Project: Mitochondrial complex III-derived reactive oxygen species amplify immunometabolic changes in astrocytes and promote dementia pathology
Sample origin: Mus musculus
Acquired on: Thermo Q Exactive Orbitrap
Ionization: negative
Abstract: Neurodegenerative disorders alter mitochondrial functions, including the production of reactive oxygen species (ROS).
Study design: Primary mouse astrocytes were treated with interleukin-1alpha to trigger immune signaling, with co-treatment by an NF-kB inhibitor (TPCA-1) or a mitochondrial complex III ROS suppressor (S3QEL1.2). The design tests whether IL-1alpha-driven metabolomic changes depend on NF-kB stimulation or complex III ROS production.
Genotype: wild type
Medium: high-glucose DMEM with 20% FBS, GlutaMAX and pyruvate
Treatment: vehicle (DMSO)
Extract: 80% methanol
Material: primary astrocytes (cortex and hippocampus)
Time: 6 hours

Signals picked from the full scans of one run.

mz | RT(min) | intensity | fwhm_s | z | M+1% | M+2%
80.963 | 12.49 | 2.4e5 | 18 | - | - | -
202.072 | 12.49 | 1.8e5 | 23 | - | - | -
618.784 | 12.49 | 1.4e5 | 18 | - | - | -
176.950 | 12.51 | 2.5e5 | 16 | - | - | -
157.014 | 12.51 | 2.2e5 | 14 | - | - | -
96.979 | 12.51 | 1.8e5 | 11 | - | - | -
193.035 | 12.51 | 1.5e5 | 13 | - | - | -
791.318 | 12.51 | 1.3e5 | 5 | - | - | -
139.007 | 12.51 | 7.0e4 | 8 | - | - | -
273.001 | 12.53 | 3.7e5 | 11 | - | - | -
125.024 | 12.53 | 2.2e5 | 28 | - | - | -
416.841 | 12.53 | 1.9e5 | 17 | - | - | -
146.028 | 12.53 | 1.1e5 | 14 | - | - | -
191.056 | 12.53 | 1.1e5 | 18 | - | - | -
262.093 | 12.53 | 7.1e4 | 7 | - | - | -
167.997 | 12.53 | 4.7e4 | 10 | - | - | -
514.824 | 12.55 | 2.6e5 | 36 | - | - | -
194.965 | 12.55 | 2.2e5 | 11 | - | - | -
123.020 | 12.55 | 1.7e5 | 269 | - | - | -
139.017 | 12.55 | 1.6e5 | 38 | - | - | -
142.975 | 12.55 | 1.4e5 | 16 | - | - | -
194.979 | 12.55 | 1.4e5 | 8 | - | - | -
171.020 | 12.55 | 1.1e5 | 118 | - | - | -
198.917 | 12.57 | 2.7e5 | 27 | - | - | -
255.233 | 12.57 | 1.9e5 | 304 | - | - | -
880.782 | 12.57 | 1.3e5 | 20 | - | - | -
96.009 | 12.57 | 1.2e5 | 33 | - | - | -
271.932 | 12.57 | 9.9e4 | 7 | - | - | -
140.994 | 12.57 | 9.3e4 | 13 | - | - | -
111.020 | 12.59 | 3.2e5 | 39 | - | - | -
416.851 | 12.59 | 2.1e5 | 12 | - | - | -
436.827 | 12.59 | 1.3e5 | 33 | - | - | -
112.004 | 12.59 | 1.2e5 | 256 | - | - | -
330.879 | 12.59 | 9.0e4 | 7 | - | - | -
645.734 | 12.59 | 8.6e4 | 7 | - | - | -
227.014 | 12.59 | 8.6e4 | 7 | - | - | -
232.902 | 12.59 | 8.3e4 | 7 | - | - | -
184.061 | 12.59 | 8.3e4 | 14 | - | - | -
143.071 | 12.61 | 1.9e5 | 299 | - | - | -
432.856 | 12.61 | 1.5e5 | 31 | - | - | -
139.015 | 12.61 | 1.4e5 | 7 | - | - | -
153.030 | 12.61 | 1.3e5 | 300 | - | - | -
86.025 | 12.61 | 1.3e5 | 262 | - | - | -
110.025 | 12.61 | 1.3e5 | 300 | - | - | -
171.103 | 12.61 | 1.1e5 | 13 | - | - | -
158.922 | 12.61 | 8.1e4 | 17 | - | - | -
335.879 | 12.61 | 7.8e4 | 20 | - | - | -
194.906 | 12.61 | 6.9e4 | 9 | - | - | -
152.996 | 12.63 | 3.9e5 | 27 | - | - | -
496.862 | 12.63 | 3.0e5 | 29 | - | - | -
126.020 | 12.63 | 1.7e5 | 311 | - | - | -
154.026 | 12.63 | 9.6e4 | 16 | - | - | -
294.871 | 12.63 | 9.5e4 | 25 | - | - | -
154.051 | 12.63 | 9.3e4 | 42 | - | - | -
101.061 | 12.63 | 9.1e4 | 303 | - | - | -
300.909 | 12.63 | 8.2e4 | 10 | - | - | -
96.984 | 12.63 | 7.3e4 | 13 | - | - | -
136.948 | 12.63 | 3.5e4 | 16 | - | - | -
141.030 | 12.65 | 1.3e5 | 297 | - | - | -
116.983 | 12.65 | 1.1e5 | 29 | - | - | -
257.175 | 12.65 | 8.8e4 | 11 | - | - | -
171.139 | 12.65 | 8.7e4 | 41 | - | - | -
115.051 | 12.65 | 6.5e4 | 22 | - | - | -
96.960 | 12.67 | 2.0e5 | 10 | - | - | -
164.071 | 12.67 | 1.4e5 | 45 | - | - | -
454.976 | 12.67 | 8.4e4 | 17 | - | - | -
185.082 | 12.67 | 7.4e4 | 74 | - | - | -
197.056 | 12.67 | 7.3e4 | 10 | - | - | -
298.855 | 12.67 | 7.1e4 | 10 | - | - | -
79.966 | 12.67 | 6.3e4 | 4 | - | - | -
806.751 | 12.67 | 5.9e4 | 12 | - | - | -
139.999 | 12.67 | 5.9e4 | 9 | - | - | -
139.051 | 12.67 | 5.6e4 | 300 | - | - | -
103.040 | 12.69 | 1.5e5 | 300 | - | - | -
495.866 | 12.69 | 1.1e5 | 12 | - | - | -
154.014 | 12.69 | 9.6e4 | 30 | - | - | -
170.046 | 12.69 | 9.2e4 | 10 | - | - | -
94.030 | 12.69 | 8.4e4 | 11 | - | - | -
240.979 | 12.69 | 7.5e4 | 10 | - | - | -
122.033 | 12.69 | 5.6e4 | 10 | - | - | -
166.051 | 12.69 | 5.2e4 | 36 | - | - | -
130.014 | 12.69 | 5.0e4 | 17 | - | - | -
135.045 | 12.71 | 2.9e5 | 304 | - | - | -
98.967 | 12.71 | 2.5e5 | 5 | - | - | -
215.033 | 12.71 | 2.5e5 | 7 | - | - | -
124.007 | 12.71 | 1.8e5 | 5 | - | - | -
126.031 | 12.71 | 1.2e5 | 315 | - | - | -
198.898 | 12.71 | 9.3e4 | 26 | - | - | -
154.975 | 12.71 | 9.1e4 | 25 | - | - | -
199.170 | 12.71 | 8.4e4 | 17 | - | - | -
151.040 | 12.71 | 8.3e4 | 293 | - | - | -
129.031 | 12.71 | 7.8e4 | 42 | - | - | -
474.812 | 12.71 | 7.6e4 | 20 | - | - | -
94.991 | 12.71 | 7.1e4 | 6 | - | - | -
157.050 | 12.71 | 6.8e4 | 302 | - | - | -
174.041 | 12.71 | 6.0e4 | 6 | - | - | -
168.043 | 12.71 | 5.9e4 | 19 | - | - | -
159.965 | 12.71 | 5.5e4 | 15 | - | - | -
308.057 | 12.71 | 5.1e4 | 13 | - | - | -
116.043 | 12.71 | 4.7e4 | 26 | - | - | -
